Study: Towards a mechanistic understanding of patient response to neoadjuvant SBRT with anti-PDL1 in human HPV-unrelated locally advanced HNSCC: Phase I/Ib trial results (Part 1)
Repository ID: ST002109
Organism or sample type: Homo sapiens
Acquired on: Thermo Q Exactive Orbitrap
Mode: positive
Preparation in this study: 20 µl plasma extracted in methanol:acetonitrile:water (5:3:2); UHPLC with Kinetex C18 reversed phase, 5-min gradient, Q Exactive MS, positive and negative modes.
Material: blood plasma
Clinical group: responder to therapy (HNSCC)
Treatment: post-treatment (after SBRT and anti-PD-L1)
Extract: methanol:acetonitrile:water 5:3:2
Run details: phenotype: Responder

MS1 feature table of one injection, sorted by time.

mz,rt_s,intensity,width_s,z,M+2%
711.069,44,4.9e4,2,-,-
713.066,44,4.1e4,3,-,-
172.170,44,3.9e4,6,-,-
150.039,44,3.5e4,5,-,-
135.117,44,3.3e4,5,-,-
445.120,45,2.2e5,17,1,-
181.071,45,1.5e5,9,-,-
381.986,45,8.2e4,7,-,-
213.185,45,6.5e4,63,-,-
128.951,45,5.3e4,4,-,-
127.112,45,5.0e4,65,-,-
612.162,45,4.2e4,3,-,-
137.988,45,4.0e4,4,-,-
715.063,45,3.7e4,2,-,-
195.968,45,3.5e4,3,-,-
338.050,45,3.5e4,2,-,-
359.028,45,3.5e4,3,-,-
127.058,45,3.5e4,4,-,-
223.988,45,3.4e4,4,-,-
252.969,45,3.4e4,2,-,-
269.247,45,3.0e4,3,-,-
150.027,45,2.9e4,4,-,-
315.080,45,1.5e5,4,-,-
172.977,45,1.1e5,4,-,-
212.092,45,4.5e4,5,-,-
356.957,45,4.5e4,4,-,-
126.066,45,3.7e4,8,-,-
121.101,45,3.6e4,5,-,-
211.169,45,3.4e4,4,-,-
209.154,45,3.4e4,4,-,-
214.003,45,3.1e4,2,-,-
114.987,45,8.5e4,4,-,-
116.985,45,7.5e4,3,-,-
174.953,45,3.8e4,2,-,-
334.975,45,3.3e4,2,-,-
131.070,45,3.2e4,6,-,-
314.969,45,3.1e4,3,-,-
117.103,46,8.3e4,7,-,-
379.899,46,7.0e4,4,-,-
89.072,46,5.3e4,8,-,-
169.977,46,3.8e4,3,-,-
310.113,46,4.4e4,5,-,-
264.180,46,3.9e4,3,-,-
138.066,46,3.6e4,5,-,-
272.007,46,9.9e4,3,-,-
149.027,46,5.7e4,8,-,-
313.948,46,4.9e4,4,-,-
656.225,46,4.7e4,2,-,-
109.065,46,3.0e4,2,-,-
324.946,47,8.0e4,4,-,-
164.071,47,3.4e4,6,-,-
429.025,47,3.1e5,3,1,-
291.951,47,2.7e5,4,-,-
335.977,47,9.4e4,4,-,-
72.045,47,7.4e4,60,-,-
276.987,47,7.1e4,3,-,-
277.972,47,4.9e4,4,-,-
281.008,47,4.9e4,7,-,-
168.123,47,3.5e4,4,-,-
322.949,48,2.6e5,5,-,-
283.919,48,2.1e5,4,-,-
298.949,48,1.1e5,4,-,-
240.987,48,9.2e4,4,-,-
299.933,48,8.8e4,5,-,-
127.075,48,8.7e4,5,-,-
325.872,48,8.5e4,3,-,-
232.954,48,8.1e4,4,-,-
233.982,48,7.6e4,4,-,-
199.169,48,6.6e4,64,-,-
520.139,48,5.0e4,11,-,-
137.096,48,4.6e4,4,-,-
332.206,48,4.6e4,4,-,-
209.937,48,4.3e4,2,-,-
334.925,48,4.2e4,1,-,-
235.003,48,4.2e4,5,-,-
324.217,48,4.1e4,2,-,-
263.912,48,4.1e4,2,-,-
317.899,48,3.6e4,2,-,-
219.966,48,3.1e5,3,-,-
332.978,48,9.6e4,3,-,-
321.998,48,4.2e4,3,-,-
357.066,48,3.8e4,9,-,-
107.086,48,3.6e4,5,-,-
171.065,48,3.3e4,2,-,-
174.076,48,3.0e4,4,-,-
517.899,48,1.8e5,3,-,-
519.896,48,1.5e5,5,-,-
490.976,48,1.4e5,2,-,-
201.956,48,1.4e5,6,-,-
495.931,48,1.2e5,2,-,-
327.870,48,9.6e4,3,-,-
239.095,48,7.5e4,8,-,-
157.086,48,6.3e4,33,-,-
434.169,48,6.3e4,5,-,-
299.258,48,5.3e4,6,-,-
185.154,48,5.0e4,6,-,-
125.023,49,2.5e5,3,-,-
415.964,49,2.0e5,6,1,-
112.011,49,2.0e5,2,-,-
629.998,49,1.3e5,6,-,-
